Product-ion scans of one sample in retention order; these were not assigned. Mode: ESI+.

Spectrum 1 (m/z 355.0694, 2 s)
m/z intensité
73.0465 7
91.0567 100
114.0729 10
268.9773 37
285.0082 88
286.9872 19
303.0187 57
355.0681 78

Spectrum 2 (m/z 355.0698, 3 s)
m/z intensité
73.0467 6
91.0567 100
109.0679 4
114.0721 12
268.9774 31
285.0081 81
286.9871 25
303.0184 49
355.0678 81

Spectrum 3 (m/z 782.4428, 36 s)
m/z intensité
80.9473 20
196.8639 26
198.8609 29
254.8224 56
256.8195 100
258.8167 41
314.7778 32
316.7749 21
372.7361 35
374.7311 26

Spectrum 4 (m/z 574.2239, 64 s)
m/z intensité
210.0760 6
222.0752 58
224.0909 100
238.1067 28
242.1011 7
333.1281 54
415.1337 8
460.1696 16
474.1447 7
506.1745 14

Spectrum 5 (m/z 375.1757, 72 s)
m/z intensité
180.0644 1
244.1031 2
287.1218 1
316.1271 3
316.1612 1
331.1490 10
342.1396 2
357.1069 2
360.1513 5
375.1753 100

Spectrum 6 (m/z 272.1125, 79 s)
m/z intensité
172.0964 11
178.0857 19
180.1004 9
208.0963 20
222.0749 7
224.0908 7
226.1066 35
236.0914 21
254.1010 18
272.1094 100

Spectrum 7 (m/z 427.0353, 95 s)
m/z intensité
213.0868 3
241.1178 3
244.0810 4
269.1120 69
271.1275 27
285.1070 5
299.1224 12
300.1301 5
427.0341 100

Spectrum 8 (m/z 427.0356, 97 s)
m/z intensité
212.0549 3
241.1170 3
244.0804 4
269.1122 69
271.1277 27
283.1275 3
285.1066 5
299.1226 11
300.1304 6
427.0343 100

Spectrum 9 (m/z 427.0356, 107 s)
m/z intensité
241.1173 3
244.0808 4
269.1123 68
270.1157 8
271.1278 26
272.1316 4
285.1072 5
299.1227 10
300.1299 6
427.0345 100

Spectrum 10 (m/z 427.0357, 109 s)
m/z intensité
241.1171 3
244.0806 4
269.1122 69
270.1155 5
271.1277 27
283.1276 3
285.1069 5
299.1225 10
300.1298 6
427.0342 100

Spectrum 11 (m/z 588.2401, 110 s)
m/z intensité
210.0742 9
222.0753 100
224.0907 76
235.1067 14
238.1067 43
242.1012 13
347.1433 55
429.1439 9
488.1617 13
520.1907 22

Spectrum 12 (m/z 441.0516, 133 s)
m/z intensité
258.0962 4
267.1328 4
271.0912 5
283.1278 77
285.1433 37
299.1223 8
313.1380 14
314.1463 5
423.1395 4
441.0501 100

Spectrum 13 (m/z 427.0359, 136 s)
m/z intensité
241.1171 4
244.0805 4
257.0761 3
269.1121 69
271.1277 28
283.1276 3
285.1068 6
299.1226 13
300.1306 5
427.0343 100

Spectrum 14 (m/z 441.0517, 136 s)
m/z intensité
258.0960 5
267.1331 3
271.0913 4
283.1279 79
285.1434 37
299.1223 8
313.1382 14
314.1469 5
441.0502 100

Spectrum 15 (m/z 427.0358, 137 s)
m/z intensité
241.1175 3
244.0808 4
257.0763 3
269.1125 68
270.1159 6
271.1281 28
285.1073 5
299.1229 13
300.1299 7
427.0348 100

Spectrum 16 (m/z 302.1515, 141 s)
m/z intensité
91.0715 1
119.8820 1
256.0600 1
256.0963 2
258.1501 1
266.1025 1
274.1089 2
284.0520 1
284.1070 1
302.1478 100

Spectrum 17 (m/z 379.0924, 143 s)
m/z intensité
72.0564 35
163.0858 7
165.1014 25
198.9605 100
209.0911 43
227.1015 6
250.1041 27
280.1144 11
333.1277 29
361.1379 14

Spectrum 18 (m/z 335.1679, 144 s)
m/z intensité
273.1219 1
275.1016 1
289.1178 3
291.1321 2
299.1000 1
303.1328 3
307.1279 1
317.1165 15
317.1494 3
335.1635 100

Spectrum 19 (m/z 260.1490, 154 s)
m/z intensité
186.0751 33
201.0866 100
214.0931 36
216.1118 20
218.0802 22
218.1196 34
224.1265 29
232.0922 54
242.0780 46
242.1169 28

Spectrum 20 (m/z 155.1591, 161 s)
m/z intensité
91.0537 16
92.0599 26
121.0975 71
155.1584 100

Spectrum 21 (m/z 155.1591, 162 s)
m/z intensité
91.0537 17
92.0600 28
121.0975 75
155.1585 100

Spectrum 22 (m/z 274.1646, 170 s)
m/z intensité
121.0641 59
194.0437 100
212.0543 44
228.0653 10
228.1025 14
230.1159 21
246.0755 13
246.1096 18
256.0786 43
256.1891 14

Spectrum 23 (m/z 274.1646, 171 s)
m/z intensité
121.0639 22
151.0746 12
194.0439 100
211.0956 9
212.0543 55
228.1001 11
230.1147 16
246.1101 18
256.0784 52
256.1888 13

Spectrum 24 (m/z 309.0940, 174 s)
m/z intensité
138.0907 2
247.1090 1
249.0899 1
263.1406 1
264.1206 1
277.1159 1
291.0978 2
291.1334 6
292.1174 1
309.0924 100

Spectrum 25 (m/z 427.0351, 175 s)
m/z intensité
237.0862 7
252.1098 5
285.1067 100
383.1707 7
409.1525 6
427.0341 78

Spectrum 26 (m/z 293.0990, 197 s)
m/z intensité
202.1216 2
204.1370 3
247.1452 4
248.1270 27
261.1224 3
265.1223 2
275.1013 4
275.1369 7
276.1218 8
293.0973 100

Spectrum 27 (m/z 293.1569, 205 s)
m/z intensité
105.0330 4
171.1202 90
172.1236 6
275.1463 5
293.1565 100

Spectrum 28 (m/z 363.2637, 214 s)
m/z intensité
299.1279 1
303.1272 1
317.1038 1
317.1427 1
327.1246 1
331.1268 1
345.1025 1
345.1401 3
345.1776 1
363.2629 100

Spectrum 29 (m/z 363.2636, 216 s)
m/z intensité
257.1166 1
299.1288 2
303.1271 1
317.1443 3
327.1261 1
331.1295 1
345.1033 2
345.1418 5
345.1803 2
363.2627 100

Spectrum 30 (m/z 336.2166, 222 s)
m/z intensité
318.2048 1
336.2155 100

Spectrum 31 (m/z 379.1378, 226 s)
m/z intensité
287.1251 1
315.1239 3
333.1360 3
343.1241 2
343.1508 1
347.1579 7
361.0982 2
361.1334 5
361.1790 2
379.1347 100

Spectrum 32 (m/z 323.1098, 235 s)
m/z intensité
217.1209 1
231.1000 1
249.0881 3
259.0973 2
259.1289 2
287.1241 1
291.1014 1
305.1118 4
305.1471 5
323.1080 100

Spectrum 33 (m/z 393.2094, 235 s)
m/z intensité
283.1312 8
315.1242 9
329.1395 18
343.1273 25
347.1517 14
357.1351 12
361.1389 11
375.1476 25
375.1944 10
393.2037 100

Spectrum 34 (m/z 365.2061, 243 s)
m/z intensité
259.1308 1
283.1318 1
301.1068 1
301.1419 3
319.1186 2
319.1521 2
329.1371 2
347.1129 3
347.1511 4
365.2058 100

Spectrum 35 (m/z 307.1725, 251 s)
m/z intensité
185.1357 100
186.1390 8
307.1721 70

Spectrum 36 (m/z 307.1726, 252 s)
m/z intensité
185.1357 100
186.1390 8
307.1720 75

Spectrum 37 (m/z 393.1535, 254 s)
m/z intensité
283.1310 3
301.1415 3
311.1260 4
329.1370 6
333.1357 3
347.1480 6
357.1320 4
375.1412 10
375.1832 4
393.1492 100

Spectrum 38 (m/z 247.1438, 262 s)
m/z intensité
147.0547 6
174.0907 5
202.1220 100
212.1063 10
218.1042 5
229.1371 5
230.1168 46
247.1444 94

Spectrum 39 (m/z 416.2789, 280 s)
m/z intensité
138.1273 3
177.1505 4
190.1583 12
274.2156 29
380.2572 7
398.2676 68
416.2800 100

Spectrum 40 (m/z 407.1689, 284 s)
m/z intensité
301.1416 4
315.1573 3
325.1406 3
343.1513 7
345.1669 3
361.1640 5
371.1463 4
389.1583 11
389.2096 3
407.1647 100

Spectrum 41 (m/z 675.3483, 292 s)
m/z intensité
176.1062 25
177.1104 3
206.1165 3
234.1116 3
601.3452 24
602.3483 9
675.3455 100

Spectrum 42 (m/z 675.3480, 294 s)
m/z intensité
85.1118 2
89.8994 2
109.0645 2
176.1060 19
243.1351 3
321.1284 3
547.3323 2
601.3436 27
609.8204 2
675.3461 100

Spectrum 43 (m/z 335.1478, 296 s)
m/z intensité
229.1212 4
243.1369 6
271.1313 8
275.1242 5
289.1416 10
299.1258 6
299.1619 4
317.1370 12
317.1729 5
335.1444 100

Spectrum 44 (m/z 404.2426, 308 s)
m/z intensité
304.2253 6
344.2202 100

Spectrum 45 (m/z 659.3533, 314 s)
m/z intensité
176.1062 19
206.1172 2
234.1125 3
585.3505 20
586.3489 1
603.2703 1
659.3513 100

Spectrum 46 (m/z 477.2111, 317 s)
m/z intensité
105.0092 6
124.0746 7
142.0857 19
156.1006 8
338.1871 28
356.1970 74
406.2103 11
424.1749 7
442.1881 31
460.1990 100

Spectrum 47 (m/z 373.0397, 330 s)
m/z intensité
175.0984 11
187.0984 5
201.1139 7
214.0853 6
229.1087 28
356.0126 100
373.0399 10

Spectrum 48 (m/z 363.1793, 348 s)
m/z intensité
235.1304 4
257.1529 4
285.1467 4
299.1619 8
303.1572 5
317.1724 9
327.1563 7
345.1300 4
345.1675 16
363.1756 100

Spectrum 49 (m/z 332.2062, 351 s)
m/z intensité
230.1231 21
272.1281 33
286.1158 30
286.1463 52
286.1838 33
290.1451 28
314.1080 27
314.1407 83
314.1772 100
314.2113 24

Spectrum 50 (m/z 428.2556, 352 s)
m/z intensité
252.1586 1
288.1349 1
392.2780 6
393.2815 2
428.2545 100

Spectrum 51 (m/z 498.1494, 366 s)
m/z intensité
218.1893 4
229.1814 10
270.2204 5
271.2282 100
303.2178 13
329.1971 8
371.2437 8

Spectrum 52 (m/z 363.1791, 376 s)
m/z intensité
243.1367 3
257.1524 3
271.1685 4
285.1476 3
299.1633 7
303.1584 5
317.1723 8
327.1581 5
345.1682 13
363.1758 100

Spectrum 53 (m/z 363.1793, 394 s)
m/z intensité
257.1516 4
271.1692 4
285.1470 4
299.1621 6
303.1574 5
317.1730 10
327.1562 5
331.1505 4
345.1675 12
363.1760 100

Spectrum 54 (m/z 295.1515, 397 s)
m/z intensité
181.0824 1
217.1213 2
221.1146 2
231.1353 1
235.1284 3
249.1252 1
249.1469 2
253.1200 1
267.1360 2
295.1495 100

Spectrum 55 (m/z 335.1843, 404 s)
m/z intensité
151.0746 3
243.1365 3
257.1521 3
271.1682 5
289.1788 7
299.1619 5
303.1571 4
317.1371 3
317.1720 12
335.1804 100

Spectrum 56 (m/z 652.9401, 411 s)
m/z intensité
86.0958 5
149.9944 8
168.0049 35
180.0049 5
218.0567 5
236.0672 96
245.9523 8
372.8561 100
389.8825 19

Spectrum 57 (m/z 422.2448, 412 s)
m/z intensité
354.2410 4
390.2177 100
391.2209 17
422.2444 19

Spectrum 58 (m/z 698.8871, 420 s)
m/z intensité
195.9423 9
213.9523 35
224.0111 5
264.0047 7
282.0143 78
297.1753 5
301.1671 5
372.8561 100
389.8830 17
622.7467 5

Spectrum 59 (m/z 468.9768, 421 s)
m/z intensité
169.0124 5
174.0668 11
175.0746 5
186.0152 2
300.9710 1
324.0611 1
326.9498 1
327.0493 1
342.0713 1
468.9757 100

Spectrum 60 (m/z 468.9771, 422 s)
m/z intensité
169.0124 5
174.0668 11
175.0746 5
186.0151 2
300.9705 1
324.0616 1
326.9499 1
342.0722 1
468.9757 100

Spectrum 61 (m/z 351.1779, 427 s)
m/z intensité
137.0589 4
287.1634 3
287.1979 4
291.1574 3
315.1565 3
315.1930 4
319.1528 4
333.1734 5
333.1991 5
351.1755 100

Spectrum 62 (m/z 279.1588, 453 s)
m/z intensité
163.0745 8
201.1264 17
219.1008 3
219.1366 7
229.1216 5
233.1511 3
247.1316 30
261.1451 5
265.1424 6
279.1555 100

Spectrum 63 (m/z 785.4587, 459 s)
m/z intensité
671.4008 4
689.4138 9
690.4112 5
707.4237 29
708.4279 14
725.4335 66
726.4366 36
767.4429 11
768.4493 7
785.4544 100

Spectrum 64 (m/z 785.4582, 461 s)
m/z intensité
166.8172 4
226.7375 4
229.9467 3
490.3659 4
537.5185 7
689.4058 9
707.4235 34
725.4329 75
767.4525 13
785.4567 100

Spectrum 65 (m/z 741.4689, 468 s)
m/z intensité
86.9096 1
103.9546 1
423.4581 1
528.3268 1
663.4360 3
664.4265 1
681.4437 15
682.4478 7
723.4500 2
741.4655 100

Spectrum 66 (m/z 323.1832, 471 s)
m/z intensité
159.1165 2
175.1114 3
259.1683 2
273.1827 2
277.1786 2
287.1634 2
291.1580 2
295.1673 2
305.1760 3
323.1811 100

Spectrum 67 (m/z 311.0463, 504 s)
m/z intensité
109.0642 3
173.0954 25
174.1032 5
187.1110 2
201.1267 10
202.1344 7
215.1058 16
229.1214 15
230.1293 21
311.0455 100

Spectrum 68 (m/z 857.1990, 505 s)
m/z intensité
118.9309 5
135.0415 6
184.0726 8
228.8311 5
245.7617 5
347.0944 5
365.1036 9
531.2523 32
693.3046 100
695.3175 34

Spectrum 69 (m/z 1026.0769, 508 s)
m/z intensité
132.1012 6
190.1067 5
360.2015 5
440.2608 14
482.2742 5
536.3202 7
606.3607 100
608.3762 42
642.3356 6
734.2711 7

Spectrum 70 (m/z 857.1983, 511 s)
m/z intensité
347.0930 6
519.1635 6
531.2536 28
533.2626 6
693.3052 100
695.3215 23

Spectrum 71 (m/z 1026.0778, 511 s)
m/z intensité
320.1675 4
360.2012 4
374.2170 5
404.2265 6
536.3196 12
606.3609 100
608.3766 41
642.3349 7
734.2695 9
770.2542 4

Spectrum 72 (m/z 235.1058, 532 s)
m/z intensité
111.0530 22
151.0384 55
152.0416 2
235.1052 100

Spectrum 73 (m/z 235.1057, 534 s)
m/z intensité
111.0530 17
151.0383 47
235.1051 100

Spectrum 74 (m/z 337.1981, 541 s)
m/z intensité
81.0695 1
95.0850 2
109.1002 2
147.1158 1
149.0953 1
263.2357 1
277.1776 2
305.1730 2
319.2228 1
337.1983 100

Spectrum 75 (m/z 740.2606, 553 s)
m/z intensité
132.1012 7
400.2310 7
440.2621 5
480.2924 5
574.3710 100
575.3744 47
576.3826 57
577.3888 17
578.3929 8
612.3465 6

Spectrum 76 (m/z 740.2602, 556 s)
m/z intensité
400.2309 8
440.2615 5
574.3710 100
575.3743 49
576.3819 50
577.3874 15
578.3931 7
612.3452 5

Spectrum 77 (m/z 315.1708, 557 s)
m/z intensité
114.9609 4
153.1020 5
154.1081 53
170.0852 97
171.0887 7
186.1645 5
315.1704 100

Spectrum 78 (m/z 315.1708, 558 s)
m/z intensité
114.9608 3
153.1017 3
154.1079 36
170.0850 68
171.0886 3
186.1642 3
315.1699 100

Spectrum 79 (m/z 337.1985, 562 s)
m/z intensité
201.1266 44
229.1204 3
229.1564 4
243.1368 9
257.1519 5
258.1603 17
281.0161 5
295.1690 4
319.2241 4
337.1975 100

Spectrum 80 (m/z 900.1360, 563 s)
m/z intensité
132.1011 9
190.1062 7
400.2309 11
572.3547 100
573.3586 10
574.3701 84
576.3876 9
608.3314 11
736.2420 12
738.2586 7

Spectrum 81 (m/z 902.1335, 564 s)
m/z intensité
132.1011 7
190.1062 6
320.1680 7
400.2314 10
494.3088 6
572.3549 100
574.3696 94
576.3817 17
610.3361 9
738.2504 11

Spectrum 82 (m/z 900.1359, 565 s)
m/z intensité
190.1068 7
400.2310 9
494.3086 8
572.3555 100
573.3600 12
574.3710 86
576.3875 9
608.3315 9
736.2443 11
738.2592 7

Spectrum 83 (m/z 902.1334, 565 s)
m/z intensité
132.1013 8
190.1061 8
320.1693 7
400.2309 8
494.3075 8
572.3549 94
574.3696 100
576.3810 19
610.3365 8
738.2468 7

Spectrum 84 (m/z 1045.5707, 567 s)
m/z intensité
771.4286 11
995.5340 11
1013.5375 100
1045.5575 14

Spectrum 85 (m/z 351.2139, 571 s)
m/z intensité
95.0846 5
145.1008 5
147.0797 5
149.1316 6
161.0941 6
161.1311 5
215.1434 5
259.2054 9
263.1405 5
351.2146 100

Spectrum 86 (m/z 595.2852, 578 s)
m/z intensité
176.9917 10
184.0723 93
185.0757 22
203.0518 14
265.0069 43
283.0174 100
313.2719 89
357.0529 7
415.2188 52
433.2280 24

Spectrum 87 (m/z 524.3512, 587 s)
m/z intensité
160.0962 7
184.0726 11
333.2358 8
486.3770 100
488.3828 17
524.3519 97

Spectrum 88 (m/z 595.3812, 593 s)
m/z intensité
109.1005 1
184.0724 13
185.0761 3
595.3788 100

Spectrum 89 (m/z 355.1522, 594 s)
m/z intensité
142.9379 20
160.9483 1
275.1937 1
355.1508 100

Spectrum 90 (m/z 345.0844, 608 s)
m/z intensité
145.1010 1
147.1160 2
159.1154 2
251.1414 3
285.1473 1
313.1781 1
317.1873 1
327.1594 1
327.2285 2
345.0846 100

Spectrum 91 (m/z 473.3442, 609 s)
m/z intensité
155.0099 1
473.3418 100

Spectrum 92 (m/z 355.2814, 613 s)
m/z intensité
73.0463 3
91.0567 37
114.0727 6
268.9768 11
285.0081 28
286.9874 7
303.0186 14
355.2800 100

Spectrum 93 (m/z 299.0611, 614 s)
m/z intensité
95.0853 62
159.0793 54
183.1172 53
239.1435 63
243.1377 84
253.1578 78
253.1946 66
271.1704 94
281.1541 100
281.1898 85

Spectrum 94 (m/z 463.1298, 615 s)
m/z intensité
66.8838 48
123.0805 70
147.1154 64
211.1455 54
217.1054 55
403.3129 55
435.1469 100
445.2698 49
458.1595 55
463.1252 98

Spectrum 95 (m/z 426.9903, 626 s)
m/z intensité
109.1006 3
109.8932 3
116.1534 3
135.1168 3
151.9772 3
189.7954 3
198.1496 3
209.2677 3
387.7383 4
426.9900 100

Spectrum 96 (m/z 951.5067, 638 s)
m/z intensité
347.0928 20
365.1030 6
405.1346 66
406.1368 4
515.2587 48
516.2611 5
677.3108 100
678.3162 17
789.4492 9
951.5024 59

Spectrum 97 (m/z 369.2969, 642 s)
m/z intensité
324.3250 1
369.2957 100

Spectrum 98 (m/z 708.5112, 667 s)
m/z intensité
439.2010 9
495.2638 99
551.3261 100
607.3876 40

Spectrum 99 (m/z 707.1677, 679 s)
m/z intensité
386.7514 22
423.1973 60
490.1499 22
519.3583 64
533.3741 62
587.7986 22
652.2914 22
665.8071 28
678.2692 21
707.1716 100

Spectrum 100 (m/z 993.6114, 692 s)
m/z intensité
201.1109 4
206.7668 3
313.2362 12
481.2734 18
522.8428 3
535.3212 17
601.6705 3
681.3764 11
735.4120 7
993.6044 100

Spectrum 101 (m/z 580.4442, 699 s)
m/z intensité
321.2199 1
327.0763 2
397.1542 7
467.2323 21
537.3099 28
580.4417 100

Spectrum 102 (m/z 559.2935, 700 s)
m/z intensité
559.2915 100

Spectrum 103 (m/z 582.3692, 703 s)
m/z intensité
327.0757 10
397.1542 40
467.2317 96
537.3098 100

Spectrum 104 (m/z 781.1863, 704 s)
m/z intensité
100.0026 3
110.1343 3
152.0315 3
256.9935 4
328.8307 4
330.7264 4
484.9511 3
574.1193 4
721.4784 8
781.1830 100

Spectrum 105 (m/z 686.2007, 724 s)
m/z intensité
91.0569 46
167.0547 40
225.0421 31
239.0942 51
299.0606 25
355.0688 28
357.0662 37
359.0269 99
360.0276 53
361.0250 100

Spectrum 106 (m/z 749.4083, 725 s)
m/z intensité
92.0039 6
104.1069 7
175.1378 6
278.0966 6
316.1124 6
352.3426 7
504.5936 7
646.1080 6
749.4049 100

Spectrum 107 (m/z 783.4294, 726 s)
m/z intensité
270.9845 10
273.1790 9
555.2180 100
556.2219 5
783.4251 52

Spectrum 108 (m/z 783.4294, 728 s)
m/z intensité
270.9852 11
273.1790 8
329.0267 4
555.2188 100
556.2222 9
783.4263 47

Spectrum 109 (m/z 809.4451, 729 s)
m/z intensité
270.9843 15
273.1767 5
299.1928 6
329.0245 7
555.2175 100
581.2332 54
809.4406 77

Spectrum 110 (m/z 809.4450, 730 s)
m/z intensité
270.9845 12
273.1785 6
299.1931 7
329.0272 8
555.2182 100
556.2195 4
581.2331 54
809.4408 84

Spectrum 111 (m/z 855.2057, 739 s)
m/z intensité
149.0339 6
199.1697 6
297.1818 13
333.2415 12
355.2232 16
371.2139 21
373.2339 15
390.3487 6
629.4135 40
855.2004 100

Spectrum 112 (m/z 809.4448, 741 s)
m/z intensité
270.9847 22
273.1798 8
299.1940 9
329.0263 12
555.2177 100
581.2338 58
809.4414 72

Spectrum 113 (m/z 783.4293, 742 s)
m/z intensité
270.9845 10
273.1784 8
329.0262 5
555.2181 100
783.4257 57

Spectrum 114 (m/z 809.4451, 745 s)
m/z intensité
270.9848 15
273.1793 5
299.1927 9
329.0255 7
555.2170 100
581.2327 71
809.4401 100

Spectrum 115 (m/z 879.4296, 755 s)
m/z intensité
270.9837 20
321.1786 22
329.0247 12
577.1940 9
603.2170 100
879.4241 36

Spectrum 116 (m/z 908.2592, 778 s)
m/z intensité
167.0546 49
225.0423 43
239.0942 84
299.0605 66
355.0677 61
356.0684 31
357.0666 32
359.0268 100
360.0261 41
361.0238 50

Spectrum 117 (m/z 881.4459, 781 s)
m/z intensité
270.9846 30
288.9967 5
321.1786 14
323.1941 16
329.0258 16
603.2175 100
604.2198 16
605.2331 74
606.2369 14
881.4400 73

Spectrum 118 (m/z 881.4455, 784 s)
m/z intensité
270.9846 32
288.9943 5
321.1782 16
323.1940 17
329.0258 19
603.2177 100
604.2216 22
605.2335 75
606.2372 15
881.4404 53

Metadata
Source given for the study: environmental samples
MS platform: LTQ Orbitrap Elite
Study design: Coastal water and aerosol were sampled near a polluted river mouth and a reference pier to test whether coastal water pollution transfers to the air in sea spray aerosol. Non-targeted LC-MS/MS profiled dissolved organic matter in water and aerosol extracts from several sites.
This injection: method: LC-MS/MS positive mode, LTQ Orbitrap Elite; material: seawater or river water; extract: PPL solid-phase extraction; setting: pier ocean water; latitude and longitude as deposited: 32.87 N, 117.26 W
Study: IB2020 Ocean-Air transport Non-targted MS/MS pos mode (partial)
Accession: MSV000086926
